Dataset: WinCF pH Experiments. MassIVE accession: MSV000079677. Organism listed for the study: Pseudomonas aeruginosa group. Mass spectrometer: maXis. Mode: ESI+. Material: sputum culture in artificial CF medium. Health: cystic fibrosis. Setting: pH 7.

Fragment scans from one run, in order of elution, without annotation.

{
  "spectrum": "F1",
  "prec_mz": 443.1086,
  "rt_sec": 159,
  "mz": [74.971,112.049,120.961,127.047,134.046,135.025,136.060,152.055,226.169,250.088,273.056,328.098,332.073,332.085,361.088,400.811,423.153,431.680],
  "intensity": [131,266,125,131,120,122,441,999,180,122,131,173,173,127,148,122,122,125]
}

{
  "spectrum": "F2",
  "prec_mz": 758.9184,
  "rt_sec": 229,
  "mz": [142.020,146.064,186.896,187.106,231.171,288.150,325.170,383.262,410.230,443.255,450.448,495.265,514.758,586.309,665.375,665.854,701.038,723.253],
  "intensity": [179,150,138,999,147,253,157,157,152,147,186,154,164,174,164,145,145,157]
}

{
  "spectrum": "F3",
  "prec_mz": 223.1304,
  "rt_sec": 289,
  "mz": [95.048,101.035,106.065,131.909,132.078,134.092,147.077,151.902,152.046,153.048,154.041,158.909,170.061,171.059,173.123,179.060,180.062,207.058],
  "intensity": [182,90,111,99,141,118,102,118,348,125,113,113,127,136,166,999,145,152]
}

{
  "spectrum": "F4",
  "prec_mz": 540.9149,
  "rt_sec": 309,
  "mz": [153.001,202.955,210.066,283.090,300.980,323.992,351.032,352.945,354.943,360.971,379.035,380.041,381.028,382.035,444.943,461.143,538.908,540.916],
  "intensity": [231,268,159,146,159,144,163,466,407,141,999,183,524,218,192,141,211,302]
}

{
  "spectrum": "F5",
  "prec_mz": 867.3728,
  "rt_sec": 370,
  "mz": [437.196,453.168,454.171,455.167],
  "intensity": [50,999,271,122]
}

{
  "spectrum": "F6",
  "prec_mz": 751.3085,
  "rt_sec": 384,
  "mz": [184.075,213.134,244.894,265.110,301.147,336.215,337.104,337.153,338.113,339.117,350.135,437.193,438.198,440.210,468.110,547.957,569.058,674.381],
  "intensity": [74,73,73,78,77,80,315,72,270,75,90,999,369,72,71,78,71,90]
}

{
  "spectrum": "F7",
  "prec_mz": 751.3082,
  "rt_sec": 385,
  "mz": [143.915,184.071,275.146,303.112,337.105,337.201,338.111,339.351,366.141,415.217,436.938,437.194,438.197,438.282,439.192,481.259,608.596,618.290],
  "intensity": [54,159,66,90,372,55,77,58,70,56,62,999,401,57,112,57,55,50]
}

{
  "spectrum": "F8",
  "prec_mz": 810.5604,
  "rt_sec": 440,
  "mz": [81.067,131.068,133.084,142.934,165.087,184.072,186.086,191.099,193.125,195.975,204.085,247.212,291.232,314.273,482.324,525.284,526.288,551.506],
  "intensity": [120,105,119,111,178,999,124,176,106,101,192,174,157,105,208,124,119,181]
}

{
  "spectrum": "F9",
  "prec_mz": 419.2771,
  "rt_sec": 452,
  "mz": [122.064,125.133,135.083,137.131,138.090,146.079,162.085,171.058,173.092,223.121,264.262,269.194,277.224,317.159,326.217,357.182,361.965,419.280],
  "intensity": [93,140,90,105,108,115,92,93,97,98,112,103,105,102,102,105,105,999]
}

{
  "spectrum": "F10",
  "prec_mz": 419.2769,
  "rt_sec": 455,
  "mz": [83.055,84.076,91.050,97.966,109.065,159.111,161.039,172.961,257.192,264.269,290.302,293.141,299.199,307.097,308.199,357.234,361.171,419.275],
  "intensity": [70,63,66,71,70,82,62,93,67,68,63,125,65,65,79,71,72,999]
}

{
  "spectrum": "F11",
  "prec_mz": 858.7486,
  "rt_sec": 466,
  "mz": [131.034,138.056,184.072,185.088,204.088,207.092,257.211,283.086,321.240,323.297,352.288,467.245,560.500,561.503,579.527,603.533,664.628,675.618],
  "intensity": [128,204,418,132,305,122,126,128,529,134,126,140,999,457,159,272,138,177]
}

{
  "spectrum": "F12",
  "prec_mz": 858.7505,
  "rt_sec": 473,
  "mz": [88.040,152.048,164.924,168.107,184.072,204.096,247.188,293.307,321.240,322.246,366.151,560.502,560.581,561.505,562.516,601.508,603.540,675.627],
  "intensity": [62,57,68,53,316,68,54,66,205,153,54,999,70,405,90,58,65,68]
}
